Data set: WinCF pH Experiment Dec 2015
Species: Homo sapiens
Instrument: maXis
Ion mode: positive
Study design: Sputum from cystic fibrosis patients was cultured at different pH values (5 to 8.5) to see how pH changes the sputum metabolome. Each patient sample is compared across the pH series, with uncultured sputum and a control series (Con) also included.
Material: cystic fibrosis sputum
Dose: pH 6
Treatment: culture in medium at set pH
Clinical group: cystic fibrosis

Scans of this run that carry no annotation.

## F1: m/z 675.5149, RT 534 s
mass | relative abundance
----- | -----
97.0641 | 17.0
116.0791 | 16.8
133.0654 | 13.7
134.1082 | 13.1
165.1134 | 13.5
184.0696 | 20.5
211.2032 | 13.3
219.2258 | 19.0
241.0915 | 14.2
259.1031 | 16.8
294.2867 | 13.7
325.2693 | 13.1
381.2905 | 14.2
389.2899 | 13.1
391.2732 | 13.9
407.1388 | 13.9
536.4709 | 25.7
675.5190 | 100.0

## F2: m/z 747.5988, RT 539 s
mass | relative abundance
----- | -----
184.0709 | 100.0
185.0739 | 7.6
308.2910 | 2.4
603.5325 | 3.0
604.5375 | 2.2
605.5480 | 10.8
606.5515 | 3.8
709.3788 | 11.0
710.3735 | 3.6

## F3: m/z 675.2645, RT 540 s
mass | relative abundance
----- | -----
167.0283 | 28.7
184.0708 | 82.4
204.0967 | 30.5
207.1182 | 27.3
213.0684 | 27.8
221.1586 | 28.7
312.1936 | 36.6
325.2763 | 63.4
386.3664 | 35.7
440.2721 | 26.9
467.4135 | 30.1
535.4640 | 100.0
536.4912 | 48.1
537.5250 | 28.7
538.5423 | 36.1
655.2790 | 29.6
673.5046 | 64.8
675.2645 | 88.5

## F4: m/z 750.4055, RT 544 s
mass | relative abundance
----- | -----
106.1123 | 3.1
124.9977 | 8.2
127.0486 | 3.0
184.0708 | 100.0
185.0727 | 6.6
237.1200 | 3.6
279.2632 | 4.0
338.2846 | 3.3
494.5558 | 4.7
605.5529 | 7.9
606.5498 | 8.3
607.5513 | 3.1
709.3795 | 57.0
710.3864 | 22.3
711.3806 | 21.6
712.3792 | 13.3
748.5695 | 4.1
748.6145 | 5.8

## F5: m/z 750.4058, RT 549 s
mass | relative abundance
----- | -----
127.0890 | 2.9
138.0622 | 3.5
184.0714 | 100.0
185.0723 | 7.5
186.0761 | 5.9
219.1319 | 2.9
397.2975 | 3.1
492.4060 | 3.0
495.3043 | 4.2
605.5450 | 6.5
606.5507 | 10.1
709.3792 | 37.4
710.3856 | 15.3
711.3790 | 14.8
712.3766 | 7.9
713.3841 | 4.4
746.6156 | 3.8
748.6044 | 5.0

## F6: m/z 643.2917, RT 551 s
mass | relative abundance
----- | -----
109.1023 | 9.5
120.0818 | 10.3
137.0781 | 8.9
184.0821 | 10.5
201.0038 | 8.0
204.1473 | 7.4
255.0932 | 8.5
282.2711 | 7.4
319.1582 | 8.0
333.2140 | 7.6
336.1708 | 8.7
338.2334 | 7.6
395.3223 | 8.1
512.5589 | 8.5
577.5802 | 8.4
583.4645 | 8.9
641.4761 | 7.6
643.2924 | 100.0

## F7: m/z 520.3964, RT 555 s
mass | relative abundance
----- | -----
130.1573 | 14.7
132.0876 | 13.5
156.0074 | 15.3
159.0740 | 15.3
205.0857 | 14.0
211.1859 | 14.9
221.1226 | 15.8
254.2467 | 100.0
255.2512 | 46.9
280.1608 | 14.0
308.2223 | 14.9
318.3205 | 16.7
326.2726 | 22.6
361.1905 | 20.3
377.2988 | 18.3
475.4105 | 14.0
493.4729 | 23.7
520.3959 | 65.7

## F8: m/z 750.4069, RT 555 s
mass | relative abundance
----- | -----
104.1048 | 3.4
132.0997 | 6.3
164.0073 | 4.6
184.0715 | 100.0
185.0753 | 10.0
186.0756 | 4.1
197.1164 | 3.5
565.2490 | 6.3
605.5490 | 3.8
606.5468 | 9.4
607.5515 | 5.0
621.3073 | 5.1
693.4471 | 3.2
709.3790 | 31.5
710.3847 | 12.7
711.3820 | 15.4
712.3749 | 6.8
748.6161 | 3.8

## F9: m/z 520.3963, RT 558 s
mass | relative abundance
----- | -----
133.1271 | 6.9
140.1371 | 10.0
254.2456 | 100.0
255.2477 | 18.0
267.1293 | 7.2
268.2912 | 8.1
269.1183 | 6.6
329.2560 | 6.0
361.1955 | 12.2
393.3842 | 8.1
403.3593 | 6.1
412.1909 | 6.2
417.2556 | 11.6
450.3494 | 6.5
492.2720 | 6.1
518.4327 | 7.4
518.5679 | 10.7
520.3969 | 44.2

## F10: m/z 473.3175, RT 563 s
mass | relative abundance
----- | -----
120.0789 | 12.5
137.1330 | 4.6
166.0835 | 9.2
286.3080 | 4.4
296.9121 | 4.9
305.1281 | 52.2
306.1367 | 12.7
328.3189 | 4.9
341.1981 | 5.0
361.1910 | 100.0
362.1971 | 26.7
362.2383 | 5.7
417.2498 | 9.1
418.2598 | 8.2
419.2543 | 4.5
429.3306 | 5.0
470.3360 | 4.6
471.3972 | 5.7

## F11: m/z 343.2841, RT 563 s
mass | relative abundance
----- | -----
111.0776 | 13.0
115.0194 | 15.9
184.0710 | 100.0
185.0753 | 15.9
238.2420 | 13.7
240.2324 | 17.8
244.1201 | 25.7
245.2209 | 14.4
264.2654 | 44.4
265.2702 | 15.0
281.2137 | 16.4
284.2897 | 22.8
301.1474 | 13.7
301.2957 | 13.4
302.1349 | 13.0
341.3009 | 14.8
341.3555 | 23.7
341.3829 | 15.3

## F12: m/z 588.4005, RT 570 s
mass | relative abundance
----- | -----
120.9594 | 29.4
149.0211 | 22.0
161.0915 | 19.5
164.0077 | 19.2
164.0826 | 18.2
166.0826 | 20.8
167.0755 | 21.4
194.9957 | 34.8
270.2122 | 24.6
283.2512 | 19.5
313.2716 | 20.4
335.2191 | 23.6
389.3496 | 24.3
425.3901 | 35.5
527.3457 | 30.7
543.4303 | 20.4
545.3590 | 100.0
546.3547 | 27.8

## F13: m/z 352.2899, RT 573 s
mass | relative abundance
----- | -----
100.0761 | 3.2
124.9984 | 7.5
135.1164 | 4.9
141.0920 | 3.5
184.0715 | 100.0
184.1064 | 6.6
185.0729 | 7.2
185.1166 | 3.3
186.0753 | 3.5
256.2639 | 3.6
264.2656 | 59.8
265.2681 | 21.4
266.2693 | 4.4
272.1474 | 3.7
287.1754 | 5.5
314.1891 | 10.9
322.2170 | 4.0
350.3475 | 3.2

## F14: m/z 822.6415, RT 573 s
mass | relative abundance
----- | -----
184.0708 | 100.0
185.0764 | 9.5
186.0760 | 9.9
264.2703 | 9.2
311.2530 | 6.3
312.3221 | 24.8
313.3214 | 12.7
324.7270 | 6.2
410.4714 | 8.9
508.5417 | 7.7
508.5752 | 8.0
509.5994 | 8.1
510.5558 | 11.8
511.5637 | 7.8
634.5824 | 7.5
760.5906 | 11.5
761.8380 | 6.3
822.6443 | 18.5

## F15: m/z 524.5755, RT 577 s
mass | relative abundance
----- | -----
104.1111 | 8.4
155.0111 | 11.2
185.1327 | 7.9
215.1423 | 8.2
226.2458 | 10.4
254.2475 | 12.0
255.2469 | 10.4
268.2991 | 20.0
269.3019 | 11.1
273.2960 | 11.2
282.3135 | 16.3
284.2925 | 12.6
286.3079 | 12.4
300.2891 | 8.6
322.1966 | 9.5
521.5823 | 10.7
522.5976 | 53.6
524.5765 | 100.0

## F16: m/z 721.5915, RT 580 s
mass | relative abundance
----- | -----
95.0906 | 3.7
124.9981 | 8.7
146.9810 | 3.5
184.0717 | 100.0
185.0750 | 6.3
186.0787 | 3.7
204.0812 | 3.3
265.2487 | 3.6
340.3593 | 4.2
367.2810 | 3.5
542.4949 | 13.5
577.5202 | 17.3
578.5242 | 9.8
579.5300 | 6.1
666.4835 | 25.8
683.2382 | 7.1
718.8217 | 4.0
721.5851 | 4.0

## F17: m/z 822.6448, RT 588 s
mass | relative abundance
----- | -----
132.1016 | 7.2
152.1140 | 8.1
163.0655 | 7.2
184.0717 | 100.0
185.0761 | 14.1
186.0725 | 7.0
257.1838 | 7.9
287.3105 | 6.8
299.0501 | 6.5
441.2915 | 6.6
508.5401 | 8.0
725.5386 | 8.0
761.4828 | 9.8
766.5942 | 7.8
784.6230 | 6.8
787.7612 | 6.8
820.5070 | 8.4
822.6429 | 25.6

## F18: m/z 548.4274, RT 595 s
mass | relative abundance
----- | -----
165.1688 | 12.0
254.2872 | 14.8
281.1965 | 8.5
282.2758 | 100.0
283.2795 | 33.1
284.2540 | 14.9
296.2862 | 9.7
347.2816 | 8.3
363.1681 | 11.6
411.3858 | 8.6
419.2268 | 12.9
457.3793 | 13.7
492.5426 | 12.9
508.5417 | 34.0
509.5448 | 8.5
545.4269 | 10.8
546.6038 | 8.0
548.4246 | 65.9

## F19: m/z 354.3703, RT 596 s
mass | relative abundance
----- | -----
95.0824 | 9.8
102.0907 | 72.1
103.0929 | 9.7
123.1184 | 11.6
124.9993 | 35.8
147.1530 | 11.1
156.1338 | 9.4
166.0666 | 11.6
184.0702 | 100.0
186.2183 | 9.8
197.1187 | 14.7
264.2661 | 80.2
265.2658 | 26.0
280.2917 | 14.0
284.2900 | 16.5
321.2814 | 9.8
352.3621 | 17.4
354.3688 | 75.1

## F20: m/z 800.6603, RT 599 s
mass | relative abundance
----- | -----
125.0001 | 4.4
184.0711 | 100.0
185.0727 | 11.1
252.2694 | 6.4
264.2669 | 27.1
265.2732 | 8.1
282.2814 | 6.0
286.3067 | 4.7
444.3343 | 8.4
591.5814 | 6.2
602.5877 | 13.5
603.5878 | 15.5
604.6119 | 5.3
620.5984 | 22.5
621.6020 | 12.2
661.6026 | 6.9
782.6503 | 5.5
784.6866 | 4.5

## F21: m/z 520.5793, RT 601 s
mass | relative abundance
----- | -----
165.1127 | 16.4
181.9517 | 18.9
191.1200 | 16.9
242.2804 | 20.5
268.3044 | 16.2
270.3147 | 30.1
272.2941 | 20.5
279.2783 | 26.3
282.3114 | 21.0
321.2143 | 17.2
349.3019 | 19.2
384.3401 | 16.2
393.3170 | 17.4
473.3978 | 22.7
501.5145 | 33.3
517.4102 | 17.7
518.4202 | 26.0
520.5787 | 100.0

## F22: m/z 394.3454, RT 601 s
mass | relative abundance
----- | -----
126.0869 | 9.1
130.1573 | 10.0
133.0834 | 9.0
156.1366 | 10.0
166.0515 | 11.2
177.1596 | 9.6
184.0697 | 13.4
195.1427 | 9.6
209.1484 | 13.5
210.1299 | 9.1
252.2720 | 8.8
264.2627 | 10.8
284.2955 | 8.3
295.2015 | 9.6
307.3192 | 10.5
338.3358 | 10.0
346.2397 | 9.4
394.3476 | 100.0

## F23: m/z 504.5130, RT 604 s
mass | relative abundance
----- | -----
109.1013 | 15.8
135.0029 | 16.9
167.1089 | 14.0
180.1382 | 14.0
207.1665 | 13.7
256.2635 | 22.9
256.2975 | 15.6
262.2583 | 16.0
284.2939 | 21.7
297.1594 | 14.4
305.2838 | 14.0
386.7525 | 13.7
447.3336 | 17.2
457.4094 | 19.9
485.3625 | 14.0
501.5317 | 20.6
502.4217 | 19.0
504.5132 | 100.0

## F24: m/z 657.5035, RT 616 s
mass | relative abundance
----- | -----
69.9963 | 10.8
124.0870 | 20.2
135.0004 | 9.0
149.0788 | 16.0
150.1040 | 9.9
152.0852 | 9.0
187.1419 | 9.4
280.2495 | 10.3
286.2985 | 10.5
310.1900 | 9.9
321.2344 | 15.3
421.4152 | 9.4
508.5289 | 12.8
508.5872 | 9.3
509.5695 | 9.4
510.5662 | 18.4
604.4756 | 11.7
657.5051 | 100.0

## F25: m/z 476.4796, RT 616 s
mass | relative abundance
----- | -----
124.0847 | 15.7
149.1322 | 26.6
163.0498 | 13.1
166.0961 | 20.3
171.0711 | 13.9
184.0652 | 12.2
228.2650 | 12.6
259.2467 | 14.2
264.2642 | 12.2
273.2590 | 13.9
279.1730 | 14.6
304.1624 | 11.8
307.1827 | 14.4
459.2727 | 13.3
460.4451 | 12.2
473.3272 | 12.0
474.4260 | 20.7
476.4795 | 100.0

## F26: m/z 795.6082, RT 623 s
mass | relative abundance
----- | -----
131.1046 | 6.9
134.1080 | 9.9
164.0057 | 14.1
184.0688 | 17.1
187.1310 | 6.7
224.1359 | 6.7
249.1302 | 7.7
317.2002 | 6.9
423.2086 | 6.6
508.5435 | 100.0
509.5450 | 56.7
510.5566 | 29.2
521.3812 | 6.9
593.1990 | 7.2
725.5595 | 10.9
736.5444 | 6.9
738.4988 | 12.0
783.5685 | 7.4

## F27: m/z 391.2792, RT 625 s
mass | relative abundance
----- | -----
107.0850 | 55.7
114.0894 | 39.5
124.0828 | 58.9
149.0225 | 100.0
150.1537 | 56.4
166.1257 | 54.8
170.1573 | 37.9
184.0708 | 54.1
191.0952 | 50.8
195.1674 | 44.4
196.1044 | 53.2
243.1360 | 52.4
264.2547 | 37.9
305.2002 | 41.9
330.3097 | 50.0
361.3377 | 41.1
389.2583 | 44.4
389.3839 | 38.7

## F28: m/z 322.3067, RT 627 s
mass | relative abundance
----- | -----
111.0606 | 6.4
122.0678 | 9.5
139.1009 | 12.4
167.0903 | 8.6
171.9771 | 6.4
192.1517 | 9.2
195.0950 | 7.5
205.1908 | 9.2
209.1077 | 7.9
211.1075 | 8.4
238.0848 | 7.5
238.1461 | 8.1
263.1891 | 7.6
282.1471 | 9.4
303.1508 | 6.8
307.1513 | 6.4
320.1706 | 6.8
322.3055 | 100.0

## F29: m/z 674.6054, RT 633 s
mass | relative abundance
----- | -----
149.0247 | 25.3
151.1540 | 14.2
166.0944 | 24.6
184.0703 | 24.0
195.1014 | 13.8
264.2627 | 13.3
284.2949 | 12.7
292.3007 | 13.8
301.2189 | 13.3
325.2680 | 14.2
334.3611 | 12.9
335.2050 | 14.4
412.2908 | 13.1
458.4763 | 12.9
481.5368 | 13.3
671.5981 | 13.3
672.6191 | 26.5
674.6031 | 100.0

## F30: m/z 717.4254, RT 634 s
mass | relative abundance
----- | -----
123.1136 | 9.8
124.0861 | 8.0
184.0721 | 21.6
237.0957 | 7.0
264.2660 | 8.7
265.2650 | 7.3
308.2961 | 7.5
497.2782 | 100.0
498.2791 | 64.5
499.2803 | 9.0
522.6065 | 8.2
537.2716 | 8.5
575.5043 | 60.2
576.5059 | 32.1
577.5182 | 40.3
578.5206 | 15.4
579.5330 | 9.1
717.4245 | 28.0
